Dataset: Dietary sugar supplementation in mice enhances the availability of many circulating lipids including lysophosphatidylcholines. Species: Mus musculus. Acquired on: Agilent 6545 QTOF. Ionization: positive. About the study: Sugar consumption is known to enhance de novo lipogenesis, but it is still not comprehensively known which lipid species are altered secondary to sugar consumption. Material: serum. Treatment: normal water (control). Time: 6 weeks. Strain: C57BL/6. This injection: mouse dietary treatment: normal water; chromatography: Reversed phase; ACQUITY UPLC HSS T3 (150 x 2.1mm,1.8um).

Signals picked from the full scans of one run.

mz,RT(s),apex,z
456.8,785,3.9e2,-
760.5,786,3.6e2,-
236.9,788,3.3e2,-
434.8,788,3.3e2,-
528.4,788,3.1e2,-
770.8,789,4.1e2,-
792.8,789,3.6e2,-
892.5,790,3.7e2,-
796.6,790,3.3e2,-
156.1,791,7.4e2,-
240.2,792,7.9e2,-
620.6,792,7.7e2,-
184.2,792,7.3e2,-
198.2,792,6.4e2,-
760.5,792,3.5e2,-
716.4,792,3.2e2,-
376.3,792,9.0e2,-
382.4,792,6.6e2,-
268.3,792,5.6e2,-
296.3,792,5.2e2,-
254.2,793,7.5e2,-
170.2,793,7.5e2,-
619.6,794,1.6e3,-
226.2,794,9.5e2,-
212.2,794,8.9e2,-
303.3,794,6.5e2,-
836.8,794,3.5e2,-
440.4,795,2.9e2,-
752.6,796,3.7e2,-
484.4,797,2.8e2,-
727.5,797,4.5e2,-
469.4,797,2.8e2,-
625.4,798,1.0e3,1
726.5,799,9.1e2,-
669.4,800,6.7e2,-
683.5,800,3.4e2,-
814.8,804,3.2e2,-
318.3,804,1.0e3,-
760.5,804,4.0e2,-
507.4,806,8.2e2,-
520.4,806,6.9e2,-
752.6,806,4.1e2,-
506.4,808,1.6e3,-
236.9,808,3.9e2,-
616.5,808,4.0e2,-
456.8,810,3.6e2,-
814.8,810,3.5e2,-
792.8,810,3.3e2,-
434.9,810,3.0e2,-
457.3,812,3.6e2,-
441.3,813,1.8e3,-
224.9,814,4.8e2,-
528.4,814,4.0e2,-
419.3,815,1.5e3,1
442.3,815,6.2e2,-
892.5,815,3.1e2,-
484.8,817,2.9e2,-
304.3,817,1.0e3,1
770.8,818,2.9e2,-
547.5,818,3.6e2,-
804.5,820,4.6e2,-
224.9,820,3.7e2,-
751.6,821,6.4e2,1
1394.8,822,6.3e2,1
1372.8,822,5.5e2,1
704.5,822,3.0e2,-
520.4,824,4.6e2,-
716.4,825,2.9e2,-
579.5,826,8.4e2,1
760.5,826,3.8e2,-
708.6,826,3.4e2,-
660.8,828,5.6e2,-
326.3,828,3.6e2,-
599.4,828,3.1e2,-
484.4,828,3.1e2,-
482.5,829,3.4e2,-
236.9,831,3.8e2,-
445.4,831,3.4e2,-
507.4,832,3.0e2,-
352.4,832,6.2e2,-
848.5,833,3.8e2,-
908.6,834,2.9e2,-
484.4,837,3.4e2,-
286.9,838,5.2e2,-
304.3,841,8.2e2,-
528.4,841,4.4e2,-
339.3,841,3.6e2,-
616.5,844,4.2e2,-
283.3,845,9.0e2,-
366.4,846,3.1e2,-
224.9,848,4.1e2,-
892.5,848,3.8e2,-
848.5,848,3.7e2,-
704.5,849,2.9e2,-
828.6,851,1.7e3,1
806.5,851,1.7e3,1
842.6,851,6.3e2,1
344.3,852,9.1e2,-
784.5,852,3.2e2,-
219.2,852,1.5e3,-
748.5,853,3.2e2,-
892.5,853,3.0e2,-
704.5,855,3.1e2,-
804.6,856,5.9e2,-
484.4,857,2.8e2,-
805.6,858,3.4e2,-
660.5,860,3.5e2,-
682.8,863,3.5e2,-
572.4,863,4.3e2,-
660.8,863,3.9e2,-
670.5,864,3.6e2,-
740.5,864,4.3e2,-
702.6,865,5.5e2,-
701.6,867,1.1e3,-
682.8,868,3.5e2,-
780.6,869,1.3e3,1
484.4,869,3.4e2,-
760.5,871,4.1e2,-
848.5,873,3.6e2,-
804.5,873,1.2e3,-
751.6,874,8.9e2,1
716.4,874,3.1e2,-
704.5,874,3.9e2,-
804.6,875,1.3e3,1
284.3,876,3.7e2,-
264.9,878,1.2e3,-
854.6,878,8.9e2,1
242.9,878,2.0e3,-
824.6,878,4.2e2,-
803.2,879,9.3e2,-
778.2,879,8.4e2,1
799.2,879,3.9e2,-
797.2,879,6.0e2,-
776.2,880,1.3e3,1
332.3,880,4.1e2,-
782.2,880,3.9e2,1
805.2,880,5.7e2,1
716.4,880,4.0e2,-
760.5,880,3.7e2,-
554.4,882,7.0e2,-
224.9,882,4.2e2,-
542.4,883,4.8e2,-
191.1,883,3.0e2,-
520.4,884,4.6e2,-
501.4,884,4.1e2,-
606.5,885,1.1e3,1
541.4,885,8.6e2,-
620.5,885,5.3e2,-
519.4,885,9.3e2,-
660.5,886,3.5e2,-
859.5,886,9.2e2,1
318.3,886,6.4e2,-
848.5,886,4.5e2,-
881.5,887,1.8e3,1
599.5,887,1.8e3,1
876.6,887,1.6e3,1
903.5,887,6.2e2,1
616.5,887,4.1e2,-
760.5,888,4.0e2,-
653.5,888,4.3e2,-
622.6,888,4.1e2,-
780.6,888,3.4e2,-
363.3,889,4.8e2,-
638.4,889,1.5e3,1
701.7,889,1.2e3,1
727.7,889,4.7e2,-
551.3,889,4.2e2,-
652.5,890,9.2e2,-
621.6,890,8.8e2,-
892.5,890,3.6e2,-
362.3,890,1.5e3,-
388.4,891,1.4e3,1
716.4,891,3.7e2,-
616.8,891,3.0e2,-
731.7,891,4.0e2,-
349.3,892,3.4e2,-
449.4,892,3.2e2,-
286.9,893,3.8e2,-
830.6,894,1.7e3,1
575.5,895,9.7e2,-
852.6,895,7.7e2,1
858.5,896,3.4e2,-
470.4,896,4.4e2,-
576.5,896,3.9e2,-
832.6,896,3.7e2,-
835.5,897,3.7e2,-
857.5,897,7.5e2,-
536.5,898,1.8e3,1
780.6,898,1.2e3,-
902.6,898,4.0e2,-
625.5,898,3.1e2,-
782.6,898,3.1e2,-
469.4,898,1.3e3,-
697.5,898,1.0e3,1
730.5,899,6.6e2,1
435.4,899,5.6e2,-
484.4,899,3.2e2,-
689.6,899,8.4e2,-
754.6,899,8.0e2,1
653.4,899,7.6e2,-
804.6,899,5.6e2,1
711.5,899,5.6e2,1
675.4,900,7.3e2,1
691.4,900,7.0e2,-
304.3,903,1.2e3,-
892.5,904,3.4e2,-
660.5,904,4.4e2,-
572.4,905,4.0e2,-
484.4,905,3.0e2,-
748.5,906,3.6e2,-
449.4,906,3.4e2,-
227.0,906,3.6e2,-
318.3,907,6.3e2,-
892.5,907,2.9e2,-
792.6,908,4.7e2,-
716.4,909,3.9e2,-
736.6,910,3.9e2,-
388.4,910,3.5e2,-
1400.8,911,3.1e2,-
778.5,911,6.9e2,1
616.5,913,3.8e2,-
760.5,913,3.6e2,-
758.6,914,7.5e2,-
870.5,914,3.9e2,-
286.9,914,2.9e2,-
885.5,915,2.9e2,-
978.5,916,4.3e2,-
864.5,916,3.0e2,-
828.6,916,7.8e2,-
625.5,916,5.0e2,-
553.4,917,1.9e3,1
531.4,917,1.7e3,1
632.5,917,1.0e3,1
908.5,917,5.1e2,-
907.5,917,4.8e2,-
902.6,917,4.7e2,-
575.4,918,4.3e2,-
760.5,918,4.0e2,-
284.3,918,3.5e2,-
829.6,919,3.8e2,-
660.5,919,3.8e2,-
734.6,920,4.0e2,-
484.4,921,3.1e2,-
564.4,922,1.6e3,1
634.5,922,1.1e3,1
585.4,922,8.4e2,-
224.9,922,3.2e2,-
318.3,923,1.6e3,1
332.3,923,1.1e3,-
447.3,925,5.9e2,-
422.4,926,4.8e2,-
613.5,927,2.9e2,-
828.6,928,2.9e2,-
804.6,929,1.4e3,1
616.5,929,4.5e2,-
704.5,929,2.9e2,-
768.6,929,4.8e2,-
848.5,929,4.5e2,-
484.4,929,3.5e2,-
892.5,929,3.4e2,-
542.4,930,1.1e3,-
873.5,930,3.8e2,-
895.5,930,3.5e2,-
502.4,930,1.0e3,-
784.6,931,1.2e3,1
640.6,931,5.0e2,-
503.4,931,6.3e2,-
528.4,931,4.5e2,-
551.5,932,5.0e2,-
572.4,932,3.3e2,-
486.4,933,5.3e2,-
464.4,933,3.8e2,-
660.5,935,3.3e2,-
224.9,935,4.6e2,-
704.5,937,3.4e2,-
744.5,939,7.1e2,-
708.5,939,3.3e2,-
227.0,939,3.0e2,-
766.5,940,4.1e2,-
666.6,941,4.2e2,-
224.9,941,3.5e2,-
740.6,941,3.2e2,-
778.5,942,5.6e2,-
572.4,942,4.1e2,-
396.9,942,2.9e2,-
744.6,943,1.1e3,1
758.6,943,4.7e2,-
445.4,943,5.9e2,-
793.5,944,3.7e2,-
484.4,944,3.4e2,-
346.3,945,4.5e2,-
779.5,945,3.8e2,-
716.4,945,3.8e2,-
936.6,945,3.0e2,-
777.6,946,4.0e2,-
928.6,946,4.0e2,-
794.6,946,3.2e2,-
939.0,947,6.7e2,-
822.6,947,4.0e2,-
1028.5,947,3.0e2,-
928.6,948,6.3e2,1
184.1,948,5.4e2,-
660.5,948,3.8e2,-
939.5,948,3.6e2,-
911.6,948,3.2e2,-
1005.5,948,1.1e3,1
864.6,948,1.1e3,1
651.5,948,4.9e2,-
1330.3,948,3.4e2,1
851.6,948,3.4e2,-
927.5,949,5.4e2,-
1032.5,949,3.1e2,-
817.6,949,8.7e2,1
964.5,949,7.4e2,1
332.3,949,5.5e2,-
1330.8,949,4.9e2,-
784.6,949,3.9e2,-
804.6,949,3.8e2,-
933.5,949,3.7e2,-
1274.8,949,3.4e2,-
1231.3,950,1.3e3,1
1634.6,950,6.2e2,1
318.3,950,5.3e2,-
886.5,950,1.3e3,1
888.5,950,7.1e2,1
850.6,950,6.4e2,-
1266.3,950,3.1e2,-
1341.8,950,3.1e2,-
1026.5,951,1.5e3,-
818.1,951,8.3e2,-
928.0,951,4.4e2,-
914.5,951,1.4e3,1
528.4,951,4.2e2,-
981.5,951,3.9e2,-
832.6,952,1.4e3,-
938.5,952,4.5e2,-
864.6,952,8.7e2,-
770.6,952,8.2e2,-
1027.5,952,8.0e2,-
1048.5,953,8.0e2,1
706.5,953,3.3e2,-
566.5,954,4.5e2,-
552.5,954,1.0e3,1
465.4,954,7.6e2,-
666.6,954,5.9e2,-
487.4,955,5.3e2,-
771.6,955,4.1e2,-
445.4,956,5.7e2,-
936.6,956,3.5e2,-
738.6,957,1.1e3,-
852.3,957,6.9e2,1
716.6,957,4.7e2,-
850.3,957,9.6e2,1
764.6,957,3.8e2,-
852.7,958,4.6e2,-
772.5,958,4.2e2,-
716.4,958,3.9e2,-
870.5,958,3.5e2,-
739.6,959,4.3e2,-
1030.5,959,3.7e2,-
923.6,959,3.5e2,-
939.5,959,3.9e2,1
794.6,959,3.4e2,-
242.9,960,1.0e3,-
220.9,960,9.2e2,-
922.6,960,5.2e2,-
202.9,961,4.1e2,-
264.9,961,5.5e2,-
484.4,963,4.4e2,-
283.3,964,1.0e3,-
1129.5,964,4.3e2,-
754.5,964,3.4e2,-
1107.5,965,5.7e2,-
284.3,965,4.6e2,-
791.5,965,3.5e2,-
440.4,965,3.4e2,-
678.5,966,5.3e2,-
616.5,966,5.0e2,-
704.5,966,2.9e2,-
429.4,966,1.3e3,1
925.5,966,1.1e3,1
1085.5,966,5.6e2,1
716.4,966,3.7e2,-
757.6,966,3.2e2,-
729.6,967,9.7e2,1
771.6,967,4.4e2,-
988.7,967,1.7e3,1
792.6,967,1.5e3,1
760.5,967,4.7e2,-
625.6,967,4.7e2,-
703.6,968,6.0e2,-
810.6,968,4.2e2,-
851.6,969,4.4e2,-
1669.1,969,4.7e2,1
184.1,970,1.0e3,-
858.6,970,6.9e2,1
826.6,971,1.3e3,1
1691.1,971,3.4e2,1
840.6,972,1.6e3,1
786.5,972,8.4e2,1
